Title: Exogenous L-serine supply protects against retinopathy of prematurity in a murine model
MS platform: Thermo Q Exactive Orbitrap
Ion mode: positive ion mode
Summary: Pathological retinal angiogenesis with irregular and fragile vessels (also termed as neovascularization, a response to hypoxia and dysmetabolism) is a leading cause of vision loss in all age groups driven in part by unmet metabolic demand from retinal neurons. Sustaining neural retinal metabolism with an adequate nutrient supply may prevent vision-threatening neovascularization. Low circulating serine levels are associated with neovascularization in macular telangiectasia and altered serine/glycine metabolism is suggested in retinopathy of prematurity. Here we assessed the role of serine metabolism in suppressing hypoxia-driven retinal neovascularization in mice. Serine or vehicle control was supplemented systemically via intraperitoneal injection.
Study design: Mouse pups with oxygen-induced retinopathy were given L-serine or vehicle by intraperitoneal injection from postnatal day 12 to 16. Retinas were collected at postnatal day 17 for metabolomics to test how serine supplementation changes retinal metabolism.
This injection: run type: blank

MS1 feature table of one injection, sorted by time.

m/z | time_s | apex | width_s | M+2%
432.249 | 178 | 5.2e4 | 12 | -
315.194 | 178 | 5.2e4 | 8 | -
277.200 | 178 | 4.9e4 | 8 | -
244.986 | 178 | 4.9e4 | 7 | -
112.076 | 178 | 4.8e4 | 9 | -
525.871 | 178 | 4.7e4 | 9 | -
294.227 | 178 | 4.7e4 | 8 | -
184.920 | 178 | 4.6e4 | 11 | -
277.127 | 178 | 4.4e4 | 9 | -
200.200 | 178 | 4.3e4 | 8 | -
261.977 | 178 | 4.3e4 | 15 | -
288.252 | 178 | 4.2e4 | 8 | -
383.980 | 178 | 4.2e4 | 9 | -
451.163 | 178 | 4.0e4 | 13 | -
326.162 | 178 | 3.7e4 | 7 | -
298.081 | 178 | 3.7e4 | 11 | -
331.129 | 178 | 3.7e4 | 8 | -
186.185 | 178 | 3.6e4 | 13 | -
217.122 | 178 | 3.5e4 | 11 | -
209.189 | 178 | 3.5e4 | 9 | -
295.226 | 178 | 3.4e4 | 13 | -
347.242 | 178 | 3.3e4 | 39 | -
151.123 | 178 | 3.1e4 | 199 | -
357.048 | 178 | 3.0e4 | 8 | -
409.174 | 178 | 2.9e4 | 9 | -
187.028 | 178 | 2.8e4 | 13 | -
233.153 | 178 | 2.7e4 | 9 | -
78.360 | 178 | 2.6e4 | 16 | -
298.930 | 178 | 2.5e4 | 8 | -
408.870 | 178 | 2.5e4 | 9 | -
195.101 | 178 | 2.5e4 | 16 | -
134.000 | 178 | 2.4e4 | 11 | -
297.922 | 178 | 2.3e4 | 11 | -
406.872 | 178 | 2.3e4 | 8 | -
353.846 | 178 | 2.3e4 | 15 | -
199.168 | 178 | 2.2e4 | 44 | -
126.091 | 178 | 2.1e4 | 303 | -
136.112 | 178 | 2.0e4 | 20 | -
88.461 | 178 | 1.9e4 | 8 | -
344.828 | 178 | 1.8e4 | 6 | -
100.649 | 178 | 1.7e4 | 13 | -
84.694 | 178 | 1.6e4 | 6 | -
365.846 | 178 | 1.6e4 | 11 | -
225.184 | 178 | 1.6e4 | 12 | -
83.050 | 178 | 1.6e4 | 34 | -
89.019 | 179 | 5.2e4 | 8 | -
309.168 | 179 | 5.2e4 | 9 | -
253.106 | 179 | 5.1e4 | 9 | -
175.148 | 179 | 5.0e4 | 12 | -
123.044 | 179 | 4.8e4 | 8 | -
211.169 | 179 | 4.8e4 | 12 | -
326.195 | 179 | 4.6e4 | 8 | -
122.009 | 179 | 4.5e4 | 15 | -
193.122 | 179 | 4.4e4 | 16 | -
106.032 | 179 | 4.2e4 | 7 | -
133.101 | 179 | 4.1e4 | 12 | -
210.185 | 179 | 4.0e4 | 9 | -
558.419 | 179 | 3.9e4 | 9 | -
179.106 | 179 | 3.8e4 | 20 | -
285.297 | 179 | 3.7e4 | 167 | -
225.195 | 179 | 3.7e4 | 11 | -
195.137 | 179 | 3.6e4 | 12 | -
249.184 | 179 | 3.6e4 | 16 | -
155.143 | 179 | 3.3e4 | 9 | -
301.215 | 179 | 3.1e4 | 9 | -
297.169 | 179 | 3.1e4 | 11 | -
161.020 | 179 | 3.1e4 | 10 | -
135.080 | 179 | 2.9e4 | 37 | -
196.936 | 179 | 2.8e4 | 7 | -
223.168 | 179 | 2.7e4 | 15 | -
191.142 | 179 | 2.5e4 | 9 | -
191.179 | 179 | 2.4e4 | 11 | -
177.127 | 179 | 2.3e4 | 17 | -
251.163 | 179 | 2.2e4 | 29 | -
213.148 | 179 | 2.1e4 | 7 | -
304.817 | 179 | 2.0e4 | 10 | -
292.201 | 179 | 2.0e4 | 7 | -
310.975 | 179 | 1.9e4 | 7 | -
279.194 | 179 | 1.8e4 | 12 | -
235.096 | 181 | 4.7e4 | 7 | -
265.179 | 181 | 4.5e4 | 10 | -
214.179 | 181 | 4.1e4 | 7 | -
135.117 | 181 | 4.0e4 | 16 | -
137.096 | 181 | 3.7e4 | 29 | -
317.210 | 181 | 3.7e4 | 9 | -
187.126 | 181 | 3.6e4 | 13 | -
273.976 | 181 | 3.4e4 | 9 | -
107.086 | 181 | 3.2e4 | 36 | -
235.168 | 181 | 3.2e4 | 19 | -
163.111 | 181 | 3.2e4 | 10 | -
93.070 | 181 | 3.0e4 | 22 | -
267.194 | 181 | 2.9e4 | 13 | -
99.044 | 181 | 2.9e4 | 11 | -
269.174 | 181 | 2.7e4 | 7 | -
237.111 | 181 | 2.4e4 | 7 | -
221.153 | 181 | 2.4e4 | 11 | -
267.158 | 181 | 2.4e4 | 19 | -
72.045 | 181 | 2.3e4 | 13 | -
153.127 | 181 | 2.2e4 | 12 | -
184.169 | 181 | 2.0e4 | 7 | -
